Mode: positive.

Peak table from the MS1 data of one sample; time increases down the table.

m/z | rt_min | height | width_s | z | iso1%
186.959 | 19.13 | 2.6e1 | 4 | - | -
130.973 | 19.14 | 3.5e1 | 7 | - | -
114.977 | 19.14 | 7.1e0 | 4 | - | -
128.034 | 19.14 | 6.1e0 | 6 | - | -
145.937 | 19.15 | 4.7e1 | 7 | - | -
159.968 | 19.16 | 1.4e1 | 6 | - | -
142.963 | 19.17 | 2.0e1 | 4 | - | -
247.873 | 19.17 | 5.4e0 | 6 | - | -
145.933 | 19.19 | 5.4e1 | 10 | - | -
128.955 | 19.20 | 3.7e1 | 14 | - | -
106.994 | 19.20 | 9.2e0 | 5 | - | -
135.950 | 19.20 | 3.7e1 | 33 | - | -
186.954 | 19.20 | 2.4e1 | 5 | - | -
262.850 | 19.20 | 9.1e0 | 4 | - | -
107.954 | 19.24 | 1.7e1 | 5 | - | -
163.941 | 19.26 | 1.8e1 | 9 | - | -
139.964 | 19.29 | 2.0e1 | 8 | - | -
182.973 | 19.31 | 1.2e1 | 3 | - | -
107.958 | 19.32 | 1.8e1 | 15 | - | -
145.935 | 19.33 | 3.5e1 | 4 | - | -
149.957 | 19.33 | 8.1e0 | 3 | - | -
102.020 | 19.34 | 5.8e0 | 2 | - | -
146.938 | 19.35 | 1.9e1 | 9 | - | -
158.000 | 19.35 | 1.0e1 | 3 | - | -
114.966 | 19.37 | 9.1e0 | 4 | - | -
135.948 | 19.38 | 3.1e1 | 8 | - | -
116.955 | 19.39 | 6.1e0 | 3 | - | -
182.955 | 19.41 | 7.8e0 | 4 | - | -
193.928 | 19.41 | 5.5e0 | 4 | - | -
145.943 | 19.42 | 4.2e1 | 5 | - | -
106.999 | 19.43 | 1.0e1 | 6 | - | -
303.875 | 19.43 | 6.1e0 | 2 | - | -
263.860 | 19.46 | 1.3e1 | 4 | - | -
